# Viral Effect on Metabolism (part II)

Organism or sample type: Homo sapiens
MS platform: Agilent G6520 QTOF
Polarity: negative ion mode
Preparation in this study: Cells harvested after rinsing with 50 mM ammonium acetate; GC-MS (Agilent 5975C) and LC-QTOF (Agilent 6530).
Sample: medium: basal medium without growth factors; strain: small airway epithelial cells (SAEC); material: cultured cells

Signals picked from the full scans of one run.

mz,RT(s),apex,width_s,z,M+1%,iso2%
173.969,1255,4.3e3,6,-,-,-
292.908,1255,3.8e3,6,-,-,-
155.957,1255,2.9e3,6,-,-,-
210.934,1255,2.5e3,4,-,-,-
286.928,1255,2.3e3,6,-,-,-
447.299,1255,2.1e3,5,-,-,-
450.337,1255,1.9e3,5,-,-,-
336.917,1256,4.5e3,6,-,-,-
138.951,1256,2.4e3,6,-,-,-
285.116,1256,2.2e3,6,-,-,-
132.945,1256,1.7e3,6,-,-,-
154.957,1257,2.5e4,6,-,-,-
434.321,1257,3.8e3,6,-,-,-
208.084,1257,2.8e3,6,-,-,-
166.022,1261,8.5e3,151,-,-,-
233.924,1261,1.8e3,19,-,-,-
249.024,1261,1.7e3,11,-,-,-
122.033,1262,6.9e3,183,-,-,-
435.285,1262,2.3e3,62,-,-,-
450.313,1265,1.7e3,25,-,-,-
121.029,1266,8.3e4,334,-,-,-
447.273,1267,2.3e3,131,-,-,-
318.261,1268,1.7e3,114,-,-,-
210.921,1271,2.2e3,18,-,-,-
459.310,1275,1.9e3,53,-,-,-
390.253,1277,2.9e3,72,-,-,-
210.918,1281,2.3e3,12,-,-,-
233.923,1281,1.9e3,24,-,-,-
248.972,1281,1.9e3,78,-,-,-
476.331,1296,1.7e3,10,-,-,-
210.922,1312,2.2e3,8,-,-,-
177.041,1314,2.5e3,90,-,-,-
247.055,1320,2.5e3,60,-,-,-
247.058,1328,2.2e3,9,-,-,-
122.968,1329,1.9e3,176,-,-,-
192.902,1340,1.7e3,16,-,-,-
247.059,1347,2.5e3,27,-,-,-
249.025,1348,1.7e3,19,-,-,-
210.920,1370,2.8e3,97,-,-,-
176.929,1370,1.9e3,42,-,-,-
249.021,1374,1.8e3,72,-,-,-
132.936,1379,2.6e3,365,-,-,-
270.881,1392,1.7e3,30,-,-,-
249.025,1401,1.8e3,4,-,-,-
249.024,1412,1.7e3,14,-,-,-
982.994,1416,2.0e4,4,1,18,3
1033.988,1416,7.8e3,4,1,22,-
955.970,1416,4.7e3,4,1,18,37
1176.236,1416,4.5e3,4,1,33,-
247.057,1416,2.5e3,90,-,-,-
518.848,1416,2.0e3,122,-,-,-
440.871,1417,2.7e3,270,-,-,-
358.879,1418,1.9e3,292,-,-,-
198.954,1430,1.7e3,27,-,-,-
259.921,1433,2.1e3,179,-,-,-
356.993,1434,2.1e3,270,1,33,-
335.901,1442,4.2e3,266,-,-,-
249.022,1442,2.2e3,105,-,-,-
214.914,1447,2.0e3,98,-,-,-
337.898,1449,4.3e3,260,-,-,-
414.873,1452,2.5e3,152,-,-,-
398.862,1453,2.2e3,232,-,-,-
395.867,1455,2.2e3,230,-,-,-
270.881,1457,1.8e3,69,-,-,-
247.057,1458,2.7e3,85,-,-,-
260.919,1460,1.7e3,269,-,-,-
396.864,1461,8.3e3,242,-,-,-
456.831,1461,2.2e3,199,-,-,-
258.921,1463,9.6e3,355,-,-,-
534.807,1463,2.2e3,223,-,-,-
138.940,1466,2.6e3,241,-,-,-
288.911,1466,2.1e3,50,-,-,-
518.848,1468,1.8e3,81,-,-,-
338.896,1472,3.2e3,260,-,-,-
336.898,1480,1.6e4,279,-,-,-
474.841,1487,5.2e3,228,-,-,-
198.955,1489,1.7e3,15,-,-,-
257.924,1495,2.7e3,317,-,-,-
288.914,1496,2.0e3,15,-,-,-
476.839,1501,1.7e3,178,-,-,-
253.020,1502,3.4e3,179,-,-,-
288.910,1503,1.7e3,10,-,-,-
285.047,1507,3.9e3,262,-,-,-
397.864,1512,2.9e3,224,-,-,-
210.918,1514,3.3e3,18,-,-,-
247.054,1514,2.4e3,12,-,-,-
578.815,1517,1.7e3,214,-,-,-
138.938,1518,2.6e3,11,-,-,-
270.881,1521,1.9e3,112,-,-,-
249.023,1527,1.9e3,37,-,-,-
475.841,1531,2.3e3,218,-,-,-
176.930,1532,2.3e3,217,-,-,-
214.914,1534,2.3e3,167,-,-,-
271.029,1535,1.7e3,33,-,-,-
412.824,1548,1.9e3,215,-,-,-
292.891,1551,9.5e3,247,-,-,-
214.915,1551,2.0e3,12,-,-,-
192.903,1555,2.3e3,317,-,-,-
194.939,1561,5.4e3,349,-,-,-
234.923,1561,3.3e3,256,-,-,-
186.975,1561,2.7e3,63,-,-,-
352.857,1561,2.7e3,212,-,-,-
294.890,1564,2.2e3,220,-,-,-
210.919,1567,3.4e3,19,-,-,-
233.924,1571,3.7e3,230,-,-,-
285.099,1574,2.5e3,9,1,29,-
116.962,1575,4.2e3,361,-,-,-
247.055,1578,2.8e3,59,-,-,-
208.934,1580,3.7e3,280,-,-,-
196.906,1580,1.7e3,38,-,-,-
370.868,1581,2.5e3,198,-,-,-
138.939,1581,2.3e3,172,-,-,-
259.921,1583,2.1e3,120,-,-,-
232.924,1585,2.2e4,278,-,-,-
286.911,1585,4.5e3,195,-,-,-
210.921,1587,3.4e3,47,-,-,-
274.881,1588,2.5e3,233,-,-,-
293.890,1588,2.5e3,171,-,-,-
310.901,1590,4.9e3,216,-,-,-
288.910,1590,2.2e3,86,-,-,-
249.024,1594,2.4e3,10,-,-,-
136.937,1594,1.5e4,300,-,-,-
174.956,1596,7.0e3,282,-,-,-
155.947,1596,6.2e3,240,-,-,-
173.958,1598,9.9e3,270,-,-,-
154.947,1599,5.4e4,288,-,-,-
172.958,1600,7.8e4,294,-,-,-
156.947,1600,5.1e3,241,-,-,-
186.974,1600,2.7e3,44,-,-,-
423.276,1601,2.1e3,46,-,-,-
137.936,1601,1.9e3,161,-,-,-
982.993,1602,3.0e4,4,1,20,-
1176.235,1602,7.7e3,4,1,38,-
955.972,1602,5.8e3,4,-,-,-
957.970,1602,2.2e3,6,-,-,-
1041.041,1602,1.9e3,5,-,-,-
253.216,1602,1.8e3,9,-,-,-
940.004,1602,1.8e3,8,-,-,-
449.290,1603,5.2e3,48,-,-,-
318.262,1603,2.9e3,39,-,-,-
461.291,1604,2.8e3,16,-,-,-
315.253,1605,3.8e3,10,1,29,-
409.279,1605,1.8e3,36,-,-,-
608.383,1605,1.8e3,59,-,-,-
230.988,1606,3.5e3,58,-,-,-
450.313,1606,3.5e3,35,1,38,-
419.272,1606,2.0e3,21,-,-,-
275.220,1607,1.6e4,38,1,18,-
390.254,1607,6.8e3,40,-,-,-
459.310,1607,4.2e3,46,-,-,-
433.295,1608,3.1e4,44,1,30,-
407.280,1608,2.0e4,42,1,28,-
253.021,1608,6.9e3,101,-,-,-
285.047,1608,6.6e3,210,-,-,-
416.269,1608,4.6e3,86,1,38,-
599.378,1608,3.0e3,40,-,-,-
210.918,1608,2.2e3,31,-,-,-
448.269,1608,2.0e3,68,-,-,-
755.457,1608,1.9e3,50,-,-,-
418.252,1608,1.9e3,39,-,-,-
581.368,1609,9.1e3,53,-,-,-
280.983,1609,6.6e3,19,-,-,-
609.350,1609,4.2e3,41,1,41,22
463.295,1609,3.2e3,45,-,-,-
475.301,1609,2.4e3,61,-,-,-
432.265,1609,2.2e3,108,-,-,-
489.289,1609,2.1e3,52,-,-,-
192.070,1609,2.0e3,86,-,-,-
477.332,1609,1.8e3,10,-,-,-
435.285,1610,4.8e3,47,-,-,-
607.383,1610,4.2e3,80,-,-,-
591.335,1610,3.9e3,47,1,49,-
330.983,1611,7.1e3,12,-,-,-
473.282,1611,3.3e3,38,-,-,-
365.231,1611,2.8e3,47,-,-,-
391.250,1611,2.4e3,43,-,-,-
236.176,1611,1.9e3,30,-,-,-
220.065,1611,1.7e3,100,-,-,-
235.182,1612,6.9e3,28,-,-,-
394.975,1612,4.7e3,12,-,-,-
364.238,1612,2.6e3,42,-,-,-
304.170,1612,1.8e3,69,-,-,-
476.335,1613,4.6e3,41,-,-,-
447.275,1613,4.6e3,54,-,-,-
380.975,1613,4.4e3,9,-,-,-
174.059,1613,3.4e3,120,-,-,-
444.973,1613,3.3e3,10,-,-,-
312.987,1613,2.4e3,234,-,-,-
497.285,1613,1.8e3,9,1,42,101
624.406,1613,1.8e3,36,-,-,-
461.297,1614,3.8e3,25,-,-,-
582.369,1614,3.5e3,60,-,-,-
430.973,1614,2.8e3,11,-,-,-
494.968,1614,2.3e3,11,-,-,-
480.970,1615,2.7e3,10,-,-,-
583.342,1615,2.5e3,47,-,-,-
544.963,1615,2.3e3,10,-,-,-
565.323,1615,2.1e3,40,-,-,-
477.328,1615,1.9e3,12,-,-,-
594.962,1616,3.0e3,10,-,-,-
644.959,1616,2.6e3,12,-,-,-
253.070,1616,2.3e3,42,-,-,-
592.331,1616,2.2e3,31,-,-,-
347.212,1616,2.1e3,49,-,-,-
202.054,1616,2.0e3,235,-,-,-
419.279,1616,1.9e3,10,-,-,-
530.964,1616,1.7e3,9,-,-,-
414.253,1617,2.0e3,118,-,-,-
271.030,1618,2.8e3,77,-,-,-
487.283,1618,2.1e3,41,-,-,-
351.095,1618,1.7e3,108,-,-,-
281.248,1619,6.9e3,12,1,24,-
265.148,1620,1.9e4,9,1,17,7
297.153,1622,1.9e3,12,-,-,-
248.973,1623,6.7e4,29,1,3,-
194.937,1623,2.4e3,17,-,-,-
196.995,1623,2.3e3,62,-,-,-
311.168,1623,1.7e3,21,-,-,-
241.217,1625,2.1e3,30,-,-,-
234.921,1632,1.7e3,8,-,-,-
461.290,1634,2.0e3,75,-,-,-
210.922,1634,1.9e3,33,-,-,-
327.015,1638,1.9e3,34,-,-,-
171.139,1640,2.0e3,54,-,-,-
234.923,1641,2.0e3,85,-,-,-
253.070,1642,2.0e3,6,-,-,-
194.934,1642,2.0e3,12,-,-,-
275.106,1642,1.9e3,222,-,-,-
391.246,1644,1.7e3,33,-,-,-
157.123,1647,2.7e3,72,-,-,-
194.936,1654,2.0e3,5,-,-,-
196.995,1654,1.9e3,52,-,-,-
253.071,1659,2.2e3,16,-,-,-
325.019,1662,3.7e3,265,1,19,-
156.950,1665,2.1e3,11,-,-,-
253.069,1670,2.1e3,25,-,-,-
194.938,1672,2.0e3,19,-,-,-
209.069,1673,3.2e3,177,-,-,-
327.016,1675,1.9e3,92,-,-,-
194.906,1676,1.8e3,25,-,-,-
210.927,1678,1.8e3,23,-,-,-
194.906,1692,1.8e3,11,-,-,-
194.936,1694,1.7e3,9,-,-,-
249.022,1701,4.8e3,7,-,-,-
432.264,1703,1.7e3,73,-,-,-
249.026,1707,4.7e3,53,-,-,-
253.072,1707,2.1e3,36,-,-,-
194.906,1708,1.8e3,80,-,-,-
191.020,1715,1.7e3,99,-,-,-
210.927,1720,2.0e3,65,-,-,-
253.073,1723,2.2e3,15,-,-,-
194.937,1732,1.7e3,46,-,-,-
253.070,1737,2.2e3,23,-,-,-
258.921,1738,2.4e3,168,1,23,-
336.898,1740,1.8e3,110,-,-,-
249.026,1746,5.1e3,23,-,-,-
351.094,1747,1.7e3,82,-,-,-
274.056,1760,1.7e3,8,-,-,-
253.072,1762,2.1e3,37,-,-,-
210.928,1765,1.8e3,31,-,-,-
230.990,1770,2.7e3,156,-,-,-
263.042,1771,1.8e3,90,-,-,-
156.948,1779,1.7e3,49,-,-,-
494.968,1787,1.7e3,142,-,-,-
241.217,1794,1.9e3,191,-,-,-
327.014,1796,1.7e3,88,-,-,-
210.926,1800,2.1e3,8,-,-,-
253.217,1801,1.9e3,157,-,-,-
263.041,1804,1.9e3,40,-,-,-
330.985,1821,2.8e3,8,-,-,-
210.928,1842,1.8e3,89,-,-,-
263.040,1870,1.7e3,17,-,-,-
249.026,1874,5.8e3,176,-,-,-
194.936,1887,1.7e3,18,-,-,-
983.995,1893,1.2e4,7,-,-,-
1176.235,1893,8.6e3,7,-,-,-
957.969,1893,3.1e3,7,-,-,-
956.975,1893,2.0e3,8,-,-,-
311.169,1893,1.8e3,168,1,22,-
337.235,1897,1.8e3,208,-,-,-
263.041,1918,1.9e3,33,-,-,-
225.080,1918,1.7e3,66,-,-,-
180.992,1933,2.2e3,302,-,-,-
210.927,1944,1.7e3,78,-,-,-
230.987,1949,2.6e3,12,-,-,-
205.054,1949,2.0e3,456,-,-,-
275.106,1966,1.8e3,160,-,-,-
263.042,1978,1.9e3,18,-,-,-
275.104,1987,1.9e3,6,1,30,-
325.019,1991,3.0e3,231,-,-,-
280.986,2004,2.0e3,11,-,-,-
249.026,2005,5.7e3,103,-,-,-
255.026,2006,1.7e3,75,-,-,-
230.987,2009,2.5e3,10,-,-,-
275.106,2025,2.0e3,82,-,-,-
263.043,2026,2.0e3,20,-,-,-
230.989,2027,2.8e3,143,-,-,-
263.043,2047,2.1e3,33,-,-,-
325.022,2089,2.5e3,12,-,-,-
